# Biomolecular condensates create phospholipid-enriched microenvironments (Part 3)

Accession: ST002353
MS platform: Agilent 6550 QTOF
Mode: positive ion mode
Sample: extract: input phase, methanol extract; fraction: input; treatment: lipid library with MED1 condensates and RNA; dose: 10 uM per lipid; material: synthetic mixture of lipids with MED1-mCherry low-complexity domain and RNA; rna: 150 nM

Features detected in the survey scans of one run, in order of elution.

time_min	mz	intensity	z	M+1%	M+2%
10.08	715.490	9.2e3	-	-	-
10.08	209.122	9.2e3	-	-	-
10.08	202.217	8.9e3	-	-	-
10.08	291.266	8.3e3	-	-	-
10.08	385.341	8.3e3	-	-	-
10.08	449.338	8.2e3	-	-	-
10.08	343.294	8.2e3	-	-	-
10.08	354.284	8.1e3	-	-	-
10.08	342.229	7.9e3	-	-	-
10.08	628.170	7.5e3	-	-	-
10.08	369.345	7.2e3	-	-	-
10.08	443.349	7.1e3	-	-	-
10.08	255.190	6.9e3	-	-	-
10.08	249.222	6.7e3	-	-	-
10.08	241.181	6.7e3	-	-	-
10.08	849.650	6.3e3	-	-	-
10.08	483.414	6.2e3	-	-	-
10.08	243.195	5.9e3	-	-	-
10.08	311.260	5.7e3	-	-	-
10.08	298.209	5.2e3	-	-	-
10.08	325.276	5.2e3	-	-	-
10.08	385.129	5.1e3	-	-	-
10.10	291.130	2.6e4	-	-	-
10.10	185.056	2.4e4	-	-	-
10.10	193.159	2.4e4	-	-	-
10.10	325.202	2.3e4	-	-	-
10.10	210.186	2.0e4	-	-	-
10.10	357.275	1.8e4	-	-	-
10.10	219.099	1.6e4	-	-	-
10.10	149.022	1.6e4	-	-	-
10.10	367.223	1.2e4	-	-	-
10.10	462.363	1.2e4	-	-	-
10.10	371.318	1.1e4	-	-	-
10.10	395.255	1.1e4	-	-	-
10.10	238.146	1.0e4	-	-	-
10.10	176.140	9.6e3	-	-	-
10.10	792.629	8.5e3	-	-	-
10.10	271.227	8.1e3	-	-	-
10.10	429.332	7.7e3	-	-	-
10.10	252.240	7.7e3	-	-	-
10.10	109.101	6.2e3	-	-	-
10.10	139.092	6.0e3	-	-	-
10.10	468.304	6.0e3	-	-	-
10.10	300.246	5.8e3	-	-	-
10.10	373.304	5.7e3	-	-	-
10.10	134.045	5.6e3	-	-	-
10.10	250.183	5.6e3	-	-	-
10.10	261.166	5.5e3	-	-	-
10.10	482.407	5.5e3	-	-	-
10.12	195.185	1.9e4	-	-	-
10.12	384.257	1.5e4	-	-	-
10.12	323.270	1.4e4	-	-	-
10.12	342.015	1.4e4	-	-	-
10.12	199.169	1.4e4	-	-	-
10.12	172.206	1.3e4	-	-	-
10.12	420.332	1.0e4	-	-	-
10.12	427.353	9.9e3	-	-	-
10.12	287.197	9.8e3	-	-	-
10.12	401.301	9.3e3	-	-	-
10.12	425.374	8.7e3	-	-	-
10.12	89.071	8.4e3	-	-	-
10.12	385.266	8.2e3	-	-	-
10.12	234.188	8.2e3	-	-	-
10.12	269.210	8.2e3	-	-	-
10.12	196.135	6.9e3	-	-	-
10.12	213.150	6.6e3	-	-	-
10.12	235.175	6.5e3	-	-	-
10.12	238.180	6.5e3	-	-	-
10.12	224.209	6.4e3	-	-	-
10.12	230.178	6.2e3	-	-	-
10.12	226.215	6.0e3	-	-	-
10.12	747.480	5.7e3	-	-	-
10.12	401.264	5.4e3	-	-	-
10.12	481.400	5.4e3	-	-	-
10.12	234.149	5.1e3	-	-	-
10.13	153.091	1.5e4	-	-	-
10.13	271.200	1.0e4	-	-	-
10.13	95.085	7.4e3	-	-	-
10.13	100.075	6.7e3	-	-	-
10.13	287.222	6.7e3	-	-	-
10.13	199.134	5.7e3	-	-	-
10.15	554.393	2.0e4	1	33	-
10.15	629.154	1.3e4	-	-	-
10.15	200.201	1.3e4	-	-	-
10.15	810.414	1.3e4	-	-	-
10.15	371.048	1.0e4	-	-	-
10.15	261.195	9.6e3	-	-	-
10.15	381.240	8.0e3	-	-	-
10.17	638.114	1.7e4	-	-	-
10.17	348.326	1.5e4	-	-	-
10.17	305.223	1.2e4	-	-	-
10.17	198.128	9.6e3	-	-	-
10.17	317.083	8.6e3	-	-	-
10.18	222.115	2.5e4	-	-	-
10.20	574.317	2.8e4	-	-	-
10.20	309.253	2.6e4	-	-	-
10.20	181.170	1.9e4	-	-	-
10.20	641.110	1.4e4	-	-	-
10.22	282.207	2.1e4	-	-	-
10.25	309.217	2.9e4	-	-	-
10.25	211.181	2.2e4	-	-	-
10.25	212.119	2.1e4	-	-	-
10.28	143.081	2.3e4	-	-	-
10.28	233.114	1.9e4	-	-	-
10.35	167.154	1.9e4	-	-	-
10.43	153.139	2.6e4	-	-	-
10.45	329.096	2.5e4	-	-	-
10.46	369.258	2.2e4	-	-	-
10.48	125.107	2.7e4	-	-	-
10.50	143.081	2.0e4	-	-	-
11.06	570.360	3.1e4	2	54	-
11.29	384.215	2.5e4	-	-	-
11.41	352.256	1.9e4	-	-	-
11.41	353.157	1.6e4	-	-	-
11.42	411.286	1.5e4	-	-	-
11.47	205.118	1.5e4	-	-	-
11.51	930.191	1.5e4	-	-	-
11.52	179.020	1.9e4	-	-	-
11.54	208.046	2.8e4	-	-	-
12.02	222.116	1.5e4	-	-	-
12.09	102.055	2.1e4	-	-	-
12.09	159.077	1.4e4	-	-	-
12.12	131.082	1.5e4	-	-	-
12.13	353.235	1.3e4	-	-	-
12.17	461.359	2.1e4	-	-	-
12.19	473.265	2.2e4	-	-	-
12.23	173.092	2.9e4	-	-	-
12.30	702.439	2.5e4	2	74	-
12.38	420.332	1.4e4	-	-	-
12.42	383.255	2.7e4	-	-	-
12.43	411.286	1.4e4	-	-	-
12.47	251.237	2.4e4	-	-	-
12.47	724.452	1.7e4	-	-	-
12.60	930.191	1.4e4	-	-	-
12.66	922.010	1.3e4	-	-	-
13.03	420.332	1.4e4	-	-	-
13.31	322.133	2.5e4	-	-	-
13.97	310.122	1.6e4	-	-	-
14.01	236.096	1.7e4	-	-	-
14.17	449.147	3.0e4	-	-	-
14.17	465.307	1.8e4	-	-	-
14.20	417.286	2.1e4	-	-	-
14.20	112.087	2.0e4	-	-	-
15.16	278.194	1.8e4	-	-	-
15.58	236.096	2.4e4	-	-	-
15.69	295.203	1.9e4	-	-	-
15.81	251.237	1.9e4	-	-	-
15.84	131.082	2.7e4	-	-	-
15.89	310.122	2.3e4	-	-	-
15.89	119.083	2.2e4	-	-	-
16.37	295.205	1.5e4	-	-	-
16.52	185.165	2.3e4	-	-	-
16.52	177.087	1.2e4	-	-	-
16.52	393.058	1.1e4	-	-	-
16.55	311.197	7.7e3	-	-	-
16.57	943.225	9.0e3	-	-	-
16.72	294.180	2.4e4	-	-	-
16.72	965.207	8.4e3	-	-	-
16.77	407.073	7.0e3	-	-	-
16.78	269.248	7.6e3	-	-	-
16.82	332.104	7.2e3	-	-	-
16.83	328.112	9.2e3	-	-	-
16.90	987.188	8.2e3	-	-	-
16.92	413.282	1.4e4	-	-	-
16.93	257.075	4.1e3	-	-	-
16.95	269.210	6.4e3	-	-	-
16.97	208.170	5.3e3	-	-	-
16.98	371.289	5.5e3	-	-	-
16.98	60.044	4.7e3	-	-	-
17.00	236.166	3.3e3	-	-	-
17.00	287.195	3.0e3	-	-	-
17.02	301.213	5.9e3	-	-	-
17.02	342.305	3.2e3	-	-	-
17.02	665.150	3.0e3	-	-	-
17.02	301.240	2.9e3	-	-	-
17.03	1009.170	6.6e3	-	-	-
17.03	203.106	3.8e3	-	-	-
17.03	359.184	3.7e3	-	-	-
17.03	229.180	3.6e3	-	-	-
17.03	414.283	3.3e3	-	-	-
17.03	379.183	3.1e3	-	-	-
17.03	413.373	2.9e3	-	-	-
17.05	285.215	5.6e3	-	-	-
17.05	369.309	5.4e3	-	-	-
17.05	161.096	3.4e3	-	-	-
17.05	988.191	3.0e3	-	-	-
17.05	429.330	2.7e3	-	-	-
17.07	370.258	8.5e3	-	-	-
17.07	260.164	4.6e3	-	-	-
17.07	131.082	4.0e3	-	-	-
17.07	1031.152	4.0e3	-	-	-
17.07	421.329	3.3e3	-	-	-
17.08	376.211	1.3e4	1	31	-
17.08	333.173	8.2e3	-	-	-
17.08	225.132	6.1e3	-	-	-
17.08	385.304	5.9e3	-	-	-
17.08	261.111	5.9e3	-	-	-
17.08	357.275	5.3e3	-	-	-
17.08	474.269	4.0e3	-	-	-
17.08	201.113	2.1e3	-	-	-
